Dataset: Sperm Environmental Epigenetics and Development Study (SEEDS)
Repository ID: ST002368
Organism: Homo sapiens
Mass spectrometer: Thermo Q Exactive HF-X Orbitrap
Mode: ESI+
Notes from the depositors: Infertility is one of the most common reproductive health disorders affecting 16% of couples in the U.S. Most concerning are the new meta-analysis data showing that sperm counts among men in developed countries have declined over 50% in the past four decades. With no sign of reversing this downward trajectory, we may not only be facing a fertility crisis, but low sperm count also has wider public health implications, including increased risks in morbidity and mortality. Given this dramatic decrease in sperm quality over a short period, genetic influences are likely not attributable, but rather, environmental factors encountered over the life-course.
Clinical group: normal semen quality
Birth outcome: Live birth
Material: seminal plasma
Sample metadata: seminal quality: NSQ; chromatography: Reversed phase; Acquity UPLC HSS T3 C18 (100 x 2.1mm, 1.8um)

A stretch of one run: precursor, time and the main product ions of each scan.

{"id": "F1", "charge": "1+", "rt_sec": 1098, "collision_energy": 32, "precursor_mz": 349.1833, "msms": [[80.947,1],[82.944,1],[84.938,1],[90.977,1],[139.015,2],[200.879,6],[216.872,4],[218.892,6],[232.903,1],[268.988,1],[272.981,7],[302.946,5],[320.958,8],[349.183,100]]}

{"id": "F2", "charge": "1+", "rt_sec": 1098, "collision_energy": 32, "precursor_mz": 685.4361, "msms": [[184.073,2],[312.675,1],[317.209,3],[355.309,1],[377.846,1],[607.869,1],[685.434,100]]}

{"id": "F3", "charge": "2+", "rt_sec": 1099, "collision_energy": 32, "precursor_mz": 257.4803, "msms": [[80.948,23],[125.026,40],[180.961,72],[194.979,39],[196.957,74],[202.886,46],[203.885,16],[210.972,100],[217.882,40],[218.883,39],[219.879,17],[224.988,26],[227.454,23],[242.999,27]]}

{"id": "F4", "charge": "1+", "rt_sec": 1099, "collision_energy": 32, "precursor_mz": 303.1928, "msms": [[199.874,21],[200.878,52],[216.874,62],[217.883,21],[218.890,89],[226.881,21],[230.877,22],[232.891,32],[244.890,69],[256.892,29],[257.842,20],[274.906,100],[275.853,30],[288.972,20]]}

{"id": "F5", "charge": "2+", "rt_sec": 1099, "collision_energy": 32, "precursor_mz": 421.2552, "msms": [[64.375,12],[80.948,32],[86.097,50],[125.000,14],[163.014,24],[175.987,11],[184.073,43],[186.007,14],[337.165,14],[338.164,55],[340.184,21],[502.328,32],[504.345,100],[505.353,34]]}

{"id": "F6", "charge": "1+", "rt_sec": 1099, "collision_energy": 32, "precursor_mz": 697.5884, "msms": [[95.086,8],[120.966,11],[135.022,7],[137.938,8],[164.009,18],[275.156,7],[302.790,17],[311.298,11],[329.246,39],[464.662,8],[654.442,11],[697.593,100]]}

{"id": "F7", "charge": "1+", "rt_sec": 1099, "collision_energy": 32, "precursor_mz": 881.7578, "msms": [[69.070,5],[71.086,4],[81.070,7],[86.097,4],[95.086,10],[121.103,4],[283.023,8],[286.993,7],[577.523,12],[578.530,7],[599.510,9],[603.536,6],[625.519,8],[881.761,100]]}

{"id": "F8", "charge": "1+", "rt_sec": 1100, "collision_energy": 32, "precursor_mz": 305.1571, "msms": [[51.940,8],[67.935,15],[201.866,17],[202.873,39],[203.880,12],[216.890,6],[218.868,46],[219.875,18],[220.884,61],[221.885,7],[234.899,10],[242.905,8],[290.962,17],[305.158,100]]}

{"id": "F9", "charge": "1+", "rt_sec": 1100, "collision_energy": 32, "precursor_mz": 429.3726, "msms": [[57.070,8],[71.086,8],[85.101,6],[95.086,6],[149.096,9],[163.112,20],[165.091,100],[175.113,6],[177.092,11],[191.107,13],[205.123,15],[219.140,6],[233.158,4],[429.377,56]]}

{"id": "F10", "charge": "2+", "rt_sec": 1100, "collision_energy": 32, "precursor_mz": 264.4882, "msms": [[96.938,12],[128.964,9],[146.975,20],[210.879,8],[220.445,23],[227.451,100],[227.952,39],[229.448,11],[234.459,46],[234.960,16],[236.457,44],[236.957,15],[243.464,20],[289.920,14]]}

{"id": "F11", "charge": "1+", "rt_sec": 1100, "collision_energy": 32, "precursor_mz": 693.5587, "msms": [[77.057,4],[95.086,4],[147.118,7],[161.133,4],[184.074,29],[185.077,5],[325.215,60],[325.296,5],[693.560,100]]}

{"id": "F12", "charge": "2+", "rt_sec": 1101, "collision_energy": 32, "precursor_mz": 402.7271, "msms": [[67.054,50],[79.054,38],[81.070,47],[91.055,37],[93.070,46],[95.086,43],[229.940,41],[254.970,30],[266.285,55],[283.263,100],[364.262,42],[384.169,49],[519.155,40],[520.159,70]]}

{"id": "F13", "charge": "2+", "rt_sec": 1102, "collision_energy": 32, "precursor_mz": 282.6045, "msms": [[59.931,22],[89.060,26],[140.985,23],[153.983,19],[181.926,29],[211.880,32],[213.887,19],[228.942,62],[229.939,37],[250.179,32],[267.868,22],[267.966,100],[268.969,21],[306.988,27]]}

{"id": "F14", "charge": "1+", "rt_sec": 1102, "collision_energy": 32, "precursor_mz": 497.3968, "msms": [[202.872,2],[203.882,2],[276.941,2],[289.920,2],[298.799,3],[304.809,2],[322.819,2],[436.886,2],[451.895,3],[454.900,12],[455.896,3],[468.916,3],[469.909,4],[497.397,100]]}

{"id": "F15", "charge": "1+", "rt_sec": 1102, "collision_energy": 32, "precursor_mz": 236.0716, "msms": [[51.940,18],[83.930,17],[106.944,13],[106.964,18],[107.962,100],[108.960,28],[125.972,39],[127.968,19],[130.943,18],[174.006,89],[175.999,24],[176.023,31],[189.958,17],[207.968,17]]}

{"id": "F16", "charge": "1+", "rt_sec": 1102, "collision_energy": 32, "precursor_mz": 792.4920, "msms": [[86.097,10],[124.938,39],[125.000,8],[142.949,7],[167.980,61],[182.980,8],[184.074,100],[185.077,13],[185.990,14],[226.021,9],[373.212,4],[421.206,3],[749.465,5],[792.493,58]]}

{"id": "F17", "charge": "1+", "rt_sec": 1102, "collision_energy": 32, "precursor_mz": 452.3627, "msms": [[201.866,9],[202.871,14],[203.879,10],[275.941,8],[321.821,10],[452.366,100]]}

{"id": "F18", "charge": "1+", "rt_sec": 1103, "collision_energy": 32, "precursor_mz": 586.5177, "msms": [[333.361,1],[428.363,1],[526.132,1],[586.518,100]]}

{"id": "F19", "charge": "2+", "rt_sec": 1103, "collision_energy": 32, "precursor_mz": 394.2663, "msms": [[86.097,17],[104.107,9],[184.074,100],[256.003,12],[258.997,8],[264.271,8],[293.150,18],[294.157,10],[349.410,9],[377.789,9],[384.758,40],[385.268,19],[385.758,28],[401.773,8]]}

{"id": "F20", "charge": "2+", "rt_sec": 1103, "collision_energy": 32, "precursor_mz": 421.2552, "msms": [[86.096,45],[125.000,15],[163.016,19],[184.074,43],[189.008,8],[190.004,12],[211.029,6],[214.042,8],[363.183,6],[364.181,29],[419.257,9],[478.329,100],[479.329,21],[528.340,11]]}

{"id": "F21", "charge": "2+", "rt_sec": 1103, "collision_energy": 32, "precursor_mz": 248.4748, "msms": [[96.938,20],[115.075,20],[146.975,35],[159.066,54],[186.007,18],[188.023,53],[189.008,28],[216.022,19],[220.442,48],[227.451,100],[227.953,40],[233.157,18],[234.031,35],[236.456,47]]}

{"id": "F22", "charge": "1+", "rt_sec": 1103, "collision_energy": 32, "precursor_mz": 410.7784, "msms": [[57.070,4],[86.097,16],[125.000,8],[184.074,100],[259.002,11],[264.268,5],[293.152,15],[294.156,11],[384.754,6],[385.260,14],[385.761,28],[386.261,12],[394.767,6],[401.774,4]]}

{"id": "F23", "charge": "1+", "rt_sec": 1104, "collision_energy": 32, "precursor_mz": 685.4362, "msms": [[184.074,4],[232.979,2],[317.210,4],[685.434,100]]}

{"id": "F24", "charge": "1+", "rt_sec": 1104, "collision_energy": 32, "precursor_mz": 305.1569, "msms": [[51.940,10],[67.935,15],[201.866,18],[202.873,44],[203.879,15],[216.890,6],[218.868,49],[219.875,18],[220.884,65],[221.885,7],[234.900,11],[242.905,9],[290.963,16],[305.158,100]]}

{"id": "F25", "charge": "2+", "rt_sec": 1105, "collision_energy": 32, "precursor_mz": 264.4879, "msms": [[96.938,10],[128.964,9],[146.975,18],[220.444,23],[220.945,8],[227.451,100],[227.952,32],[229.450,10],[234.459,45],[234.960,17],[236.457,42],[236.957,13],[243.465,18],[289.919,13]]}

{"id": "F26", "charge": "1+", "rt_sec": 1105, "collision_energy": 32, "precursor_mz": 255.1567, "msms": [[76.933,49],[87.080,100],[98.984,22],[105.033,20],[166.945,20],[196.958,28],[198.880,19],[209.016,29],[212.879,82],[216.892,41],[217.898,21],[223.094,34],[227.023,22],[241.038,48]]}

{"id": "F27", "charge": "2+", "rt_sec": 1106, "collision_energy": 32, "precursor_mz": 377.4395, "msms": [[278.944,20],[296.956,23],[312.374,12],[316.962,12],[321.377,14],[328.405,14],[340.402,30],[340.905,18],[348.912,12],[349.409,100],[349.909,46],[356.418,18],[356.917,16],[358.411,23]]}

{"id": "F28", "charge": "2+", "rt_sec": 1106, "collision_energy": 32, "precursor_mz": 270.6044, "msms": [[108.960,29],[110.957,47],[198.879,44],[199.890,54],[200.898,100],[201.896,37],[214.913,84],[216.888,63],[217.891,35],[218.891,71],[224.950,57],[228.940,79],[229.941,32],[242.960,34]]}

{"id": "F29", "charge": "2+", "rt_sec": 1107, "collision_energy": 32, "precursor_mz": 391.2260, "msms": [[71.085,13],[95.085,12],[144.995,23],[149.023,100],[167.032,14],[228.942,13],[229.937,14],[266.286,16],[266.979,12],[282.938,45],[300.946,42],[376.925,38],[496.146,13],[498.160,15]]}

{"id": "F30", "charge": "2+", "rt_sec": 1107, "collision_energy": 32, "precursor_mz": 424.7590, "msms": [[71.086,8],[85.100,6],[86.097,32],[104.107,11],[125.000,11],[140.984,7],[157.015,3],[169.015,3],[184.074,100],[189.007,5],[365.194,9],[384.167,3],[464.351,48],[465.350,9]]}
